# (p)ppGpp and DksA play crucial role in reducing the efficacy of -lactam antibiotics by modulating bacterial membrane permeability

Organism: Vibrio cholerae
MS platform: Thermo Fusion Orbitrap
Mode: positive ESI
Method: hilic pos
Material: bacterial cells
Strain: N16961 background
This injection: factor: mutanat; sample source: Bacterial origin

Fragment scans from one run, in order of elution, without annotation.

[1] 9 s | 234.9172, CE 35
m/z 57.0338:271 84.0989:221 101.0600:859 136.9406:999

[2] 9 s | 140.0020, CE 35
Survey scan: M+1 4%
m/z 56.7904:590 57.8104:521 69.0336:999 76.7182:564 81.8186:649 107.3515:659 126.3549:546

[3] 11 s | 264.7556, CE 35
m/z 74.0704:83 86.9808:98 108.0624:95 112.8963:828 114.8937:999 116.8913:171 130.0565:82 184.8357:91

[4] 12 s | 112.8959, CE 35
m/z 50.7679:189 52.7628:172 57.4277:175 59.5537:240 63.1941:237 66.6818:180 67.7760:212 73.1398:179 76.1925:179 82.2662:191 112.8963:999

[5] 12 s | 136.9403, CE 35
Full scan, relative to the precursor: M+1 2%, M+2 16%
m/z 60.9395:632 81.0702:999 93.9312:595

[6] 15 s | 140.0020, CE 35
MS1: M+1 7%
m/z 56.0284:605 69.0339:999 76.8769:541 78.0990:528 85.8686:540

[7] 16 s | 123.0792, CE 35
m/z 80.0500:999 82.0528:915 94.9300:665 111.9968:697

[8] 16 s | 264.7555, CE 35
m/z 66.0916:97 89.0160:98 112.8963:685 114.8936:999 116.8913:202 121.0400:89 173.0985:108

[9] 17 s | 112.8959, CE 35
m/z 56.0498:157 79.0330:149 100.9696:142 112.8962:999

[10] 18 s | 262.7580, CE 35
m/z 57.0700:36 59.0494:127 65.9589:39 66.8857:40 112.8962:999 114.8936:494 130.9544:36 140.8821:37 192.9109:46 221.9279:44

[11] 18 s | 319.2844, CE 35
m/z 71.0859:115 98.0540:129 112.8960:999 161.9466:121 308.1330:135

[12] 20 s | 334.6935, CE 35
m/z 61.0739:44 102.9532:38 103.1208:42 107.0126:39 112.8962:999 118.0158:38 139.0054:40 147.9568:41 227.1188:43 312.7393:43 317.2451:48

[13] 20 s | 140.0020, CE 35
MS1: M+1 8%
m/z 57.9965:752 68.9990:999 73.0831:880 100.9102:925 107.9304:907

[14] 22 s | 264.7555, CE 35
m/z 66.0523:104 87.8762:85 107.9558:93 112.8963:541 114.8936:999 116.9793:103 137.8673:98 166.9689:107 167.9460:93 252.8802:95

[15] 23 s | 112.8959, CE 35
m/z 61.0572:195 100.9461:197 112.8963:999

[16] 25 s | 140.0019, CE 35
m/z 55.7624:398 56.7797:466 58.0065:529 58.0762:453 61.8150:406 69.0338:999 72.2804:524 75.4951:456

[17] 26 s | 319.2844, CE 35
m/z 52.9761:93 68.0204:93 103.0755:115 106.9613:95 112.8963:999 118.1508:83 149.9666:117 149.9738:94 150.0020:116 164.1328:94 202.1734:95 244.9582:103

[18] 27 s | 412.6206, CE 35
m/z 53.9921:102 66.0115:92 112.8962:999 114.8935:557 262.7590:194 291.6968:93

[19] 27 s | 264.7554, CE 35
m/z 112.8963:643 114.8935:999 116.8915:197 163.0146:112

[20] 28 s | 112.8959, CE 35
m/z 55.3470:195 62.3605:220 70.3572:193 71.8861:263 93.2948:193 111.2828:212 112.8963:999

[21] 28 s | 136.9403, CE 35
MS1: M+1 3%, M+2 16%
m/z 54.0853:807 57.9289:988 63.0302:898 67.0947:880 124.8692:999

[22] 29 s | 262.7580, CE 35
m/z 59.0493:112 79.9923:42 112.8962:999 114.8935:465 129.0626:43 227.2397:39

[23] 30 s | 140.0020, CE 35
m/z 59.5906:777 66.1378:844 69.0338:999 69.7207:835 70.8756:758 79.4354:742 95.9636:965 119.5775:787 123.8598:836 125.6808:999

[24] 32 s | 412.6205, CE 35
m/z 71.0968:77 109.9830:87 112.8962:999 114.8934:673 262.7593:109 270.0105:87

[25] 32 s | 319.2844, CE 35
m/z 60.0507:113 102.9329:135 112.8962:999 119.9093:125 130.0676:109 187.0719:116 200.8211:124 209.7560:130 259.2959:141 273.8304:140

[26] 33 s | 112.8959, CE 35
m/z 52.2063:245 52.2341:223 54.1728:251 63.2702:220 69.1009:221 74.6626:257 112.8960:999

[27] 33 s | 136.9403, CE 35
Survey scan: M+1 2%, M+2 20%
m/z 73.0139:999 76.0859:756 99.0036:787 103.1228:737

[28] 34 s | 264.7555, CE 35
m/z 105.1133:107 112.8962:756 113.0867:100 114.8935:999 116.8914:124 118.9142:111 146.1799:105 149.9766:119 149.9837:120 149.9975:159 159.9249:104

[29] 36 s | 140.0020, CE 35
m/z 55.0158:759 71.9970:946 96.0065:999 123.8960:939

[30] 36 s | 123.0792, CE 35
m/z 80.0496:750 82.0528:999 111.1273:600

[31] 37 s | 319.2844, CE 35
m/z 59.0494:178 86.8951:121 109.0206:119 112.8963:999 189.1163:115 204.0467:138

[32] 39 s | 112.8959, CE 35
m/z 52.6456:240 56.8106:258 65.4439:234 65.6164:238 65.6743:315 68.3409:278 75.3376:256 84.5177:284 112.8960:999

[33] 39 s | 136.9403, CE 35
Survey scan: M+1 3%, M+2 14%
m/z 65.0960:629 81.0094:681 81.0701:999 81.1167:663 95.0861:749

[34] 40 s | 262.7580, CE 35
m/z 57.0701:50 59.0494:143 60.9081:41 75.0148:40 93.9902:44 112.8962:999 114.8935:429 177.0075:40 177.0182:43 227.0689:46

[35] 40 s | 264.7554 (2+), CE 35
m/z 112.8963:773 114.8935:999 116.8912:105 121.1185:106 149.9704:114 149.9772:119 149.9916:135 150.0051:114 150.0121:95 152.1376:102 161.4595:94 192.0966:104 219.8206:104 400.8443:96

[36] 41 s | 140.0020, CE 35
m/z 50.0791:823 59.9784:827 64.0895:999 105.9629:914 127.0398:869

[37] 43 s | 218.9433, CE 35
m/z 56.8930:561 58.0582:456 64.0308:445 70.9558:464 105.9129:473 108.0604:447 111.1293:495 136.9405:999

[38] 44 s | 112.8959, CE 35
m/z 55.9619:206 102.1262:182 112.8963:999

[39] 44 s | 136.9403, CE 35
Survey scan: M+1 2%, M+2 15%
m/z 55.6166:532 57.1212:436 58.2419:510 78.2341:539 78.7647:470 81.0702:999 90.2289:474 98.6603:484 100.7821:508 120.2095:453 123.7291:500 134.4723:467

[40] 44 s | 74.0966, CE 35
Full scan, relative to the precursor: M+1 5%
m/z 69.2792:35 74.0968:999

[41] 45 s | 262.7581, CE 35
m/z 59.0493:117 112.8962:999 114.8934:454 160.0834:41

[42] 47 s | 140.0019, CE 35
m/z 53.4040:942 59.3070:875 66.0216:839 70.3866:828 73.6422:999 99.5045:896 127.2044:872

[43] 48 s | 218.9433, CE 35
m/z 51.2172:499 54.3351:434 59.0585:525 91.5110:450 99.7560:561 106.6435:473 124.8245:509 136.9405:999 142.0231:473 189.7309:404

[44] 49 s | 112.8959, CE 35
m/z 73.9871:334 98.0929:370 112.8960:999

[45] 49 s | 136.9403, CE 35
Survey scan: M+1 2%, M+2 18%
m/z 52.4964:460 62.6907:470 67.3324:456 81.0703:999 87.3051:533 91.2768:580

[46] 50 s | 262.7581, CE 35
m/z 52.9768:49 59.0493:146 60.0528:64 65.9608:52 103.0261:54 112.8963:999 114.8936:451 151.8468:52

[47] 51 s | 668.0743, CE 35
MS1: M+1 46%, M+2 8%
m/z 100.8964:125 112.8961:305 156.0446:225 283.9293:125 293.0797:147 349.0160:155 368.0383:167 377.0117:999 395.0232:159 413.0351:130 503.0591:162 514.0247:149 516.0539:784 668.0786:213

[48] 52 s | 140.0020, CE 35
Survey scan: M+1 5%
m/z 53.2794:950 53.4583:943 57.2428:921 58.0508:754 61.1526:940 62.7892:892 69.0337:943 83.4831:897 112.7619:999 122.6242:913 124.2381:869

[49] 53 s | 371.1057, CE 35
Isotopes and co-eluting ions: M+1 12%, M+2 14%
m/z 53.0570:180 56.0336:138 59.0400:169 100.1228:150 123.1643:146 125.1413:168 129.0551:193 164.0913:144 256.9071:180 265.9228:143 371.1072:999

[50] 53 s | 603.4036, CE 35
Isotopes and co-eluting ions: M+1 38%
m/z 59.0608:999 545.3526:176

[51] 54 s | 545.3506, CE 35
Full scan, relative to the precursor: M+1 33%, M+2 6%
m/z 59.0609:999

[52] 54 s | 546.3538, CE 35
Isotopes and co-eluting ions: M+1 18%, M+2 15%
m/z 59.0608:999 60.0641:53

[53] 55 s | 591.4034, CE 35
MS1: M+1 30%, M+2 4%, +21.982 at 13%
m/z 59.0608:999 226.1745:34 495.3918:76 533.3524:50

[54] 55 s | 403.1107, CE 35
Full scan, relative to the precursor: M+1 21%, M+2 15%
m/z 59.0441:92 77.0186:97 77.9905:77 99.0443:114 105.9889:111 237.9019:95 283.1380:104 403.1123:999

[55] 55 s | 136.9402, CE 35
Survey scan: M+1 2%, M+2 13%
m/z 57.9622:573 81.0702:999 100.0432:609

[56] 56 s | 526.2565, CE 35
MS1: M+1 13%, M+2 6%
m/z 50.9250:38 94.9554:35 103.0039:44 103.9436:39 170.0545:38 210.0408:40 315.8100:33 401.2678:222 445.2940:295 446.2978:889 479.7669:42 485.4395:44 521.5744:41 526.2590:999

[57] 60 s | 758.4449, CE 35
m/z 59.0608:999 81.0703:35 121.1017:30 210.9776:892 211.9812:66 548.4775:66 758.4479:451

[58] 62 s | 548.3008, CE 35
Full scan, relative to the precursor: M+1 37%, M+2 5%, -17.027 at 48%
m/z 119.0862:999 133.0654:145 209.1292:53 263.1288:68 292.2031:124 293.2063:30 397.2025:38 530.4338:407 531.2764:88 531.4371:254

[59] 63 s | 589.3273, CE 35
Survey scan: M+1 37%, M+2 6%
m/z 59.0608:999

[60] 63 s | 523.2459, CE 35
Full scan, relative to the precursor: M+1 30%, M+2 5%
m/z 228.2331:10 523.2479:999

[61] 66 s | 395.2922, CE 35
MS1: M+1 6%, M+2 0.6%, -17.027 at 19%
m/z 57.0703:48 303.1909:42 304.1938:48 377.2644:316 378.2676:999

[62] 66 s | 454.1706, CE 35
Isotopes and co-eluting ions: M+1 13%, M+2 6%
m/z 453.1693:173 454.1729:999

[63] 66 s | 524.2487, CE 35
m/z 81.0702:147 99.0443:179 120.9749:132 169.8878:134 192.2182:133 228.2330:359 372.7834:135 471.2778:153 503.8762:157 524.2508:999

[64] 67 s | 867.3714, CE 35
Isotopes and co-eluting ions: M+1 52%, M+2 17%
m/z 453.1695:999

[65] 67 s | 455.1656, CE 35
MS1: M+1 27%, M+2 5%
m/z 89.0599:5 455.1698:999

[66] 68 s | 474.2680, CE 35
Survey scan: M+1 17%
m/z 59.0609:999 60.0641:67

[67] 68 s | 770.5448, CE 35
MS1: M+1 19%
m/z 302.1874:40 303.1909:37 376.2610:663 377.2643:999 378.2671:493 394.2913:44

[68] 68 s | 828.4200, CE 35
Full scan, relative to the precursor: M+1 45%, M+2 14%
m/z 414.2172:999

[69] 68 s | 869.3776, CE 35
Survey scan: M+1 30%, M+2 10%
m/z 453.1695:553 454.1729:795 455.1700:999

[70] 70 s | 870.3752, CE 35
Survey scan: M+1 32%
m/z 453.1692:255 454.1727:471 455.1698:999 456.1719:747

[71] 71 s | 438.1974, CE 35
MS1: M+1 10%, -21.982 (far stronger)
m/z 89.0601:38 166.9277:22 210.9880:19 239.1496:50 267.7379:22 312.7782:23 405.1774:21 405.9759:23 438.1986:999

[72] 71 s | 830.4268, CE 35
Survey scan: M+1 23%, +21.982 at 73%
m/z 85.8665:38 213.2380:39 414.2170:581 415.2201:849 416.2171:999 454.1707:40

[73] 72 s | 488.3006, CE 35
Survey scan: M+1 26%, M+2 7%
m/z 74.0969:999 119.0860:45

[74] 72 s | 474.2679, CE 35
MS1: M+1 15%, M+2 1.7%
m/z 59.0608:999 60.0641:64

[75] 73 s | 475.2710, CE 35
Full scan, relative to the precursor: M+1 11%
m/z 59.0608:999 60.0578:35 60.0641:114

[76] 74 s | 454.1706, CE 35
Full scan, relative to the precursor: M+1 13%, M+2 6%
m/z 453.1692:186 454.1725:999

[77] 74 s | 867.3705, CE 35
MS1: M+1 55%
m/z 453.1691:999

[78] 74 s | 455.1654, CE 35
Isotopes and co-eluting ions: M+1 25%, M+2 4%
m/z 220.9248:8 283.2270:15 455.1699:999

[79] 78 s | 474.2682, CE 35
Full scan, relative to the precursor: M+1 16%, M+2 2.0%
m/z 59.0608:999 60.0641:61

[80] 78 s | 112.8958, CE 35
m/z 50.1385:793 60.4893:999 80.8575:782 106.9840:859

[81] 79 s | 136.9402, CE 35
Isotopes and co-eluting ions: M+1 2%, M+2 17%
m/z 90.0844:592 91.0547:999 103.0732:633

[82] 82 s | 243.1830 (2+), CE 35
m/z 62.0604:125 81.0703:170 84.0812:106 95.0862:31 102.0919:999 103.0953:40 123.1174:263 128.1076:37 243.1838:366 302.1973:325 303.2010:42 424.3073:58

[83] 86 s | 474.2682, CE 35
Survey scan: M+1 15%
m/z 59.0608:999 60.0641:61

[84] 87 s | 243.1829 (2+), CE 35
m/z 58.0654:51 62.0602:110 67.4920:41 81.0702:142 84.0810:107 94.9298:67 102.0919:999 123.1174:250 243.1839:348 272.0975:41 302.1971:311 303.2002:88 342.5167:42 424.3087:89

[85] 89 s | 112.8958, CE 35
m/z 55.7047:274 56.2033:254 60.2628:238 67.5994:296 83.4132:282 109.6993:257 112.8960:999

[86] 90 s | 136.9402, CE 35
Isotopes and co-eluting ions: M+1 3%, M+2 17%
m/z 81.0702:999 94.0652:499 95.0861:547 102.0386:554

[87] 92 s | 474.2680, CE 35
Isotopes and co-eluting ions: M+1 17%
m/z 59.0608:999 60.0576:32 60.0641:63 112.8961:34

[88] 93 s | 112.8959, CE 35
m/z 56.3672:211 60.6783:233 73.0818:214 112.8962:999

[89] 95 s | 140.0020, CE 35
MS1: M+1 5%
m/z 56.9181:912 101.9167:999 128.1304:997

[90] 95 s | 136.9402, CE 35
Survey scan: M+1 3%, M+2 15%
m/z 59.9908:520 81.0702:999 126.9398:556

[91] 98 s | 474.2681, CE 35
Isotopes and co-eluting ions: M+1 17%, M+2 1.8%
m/z 59.0608:999 60.0640:60 112.8960:39 114.8933:44
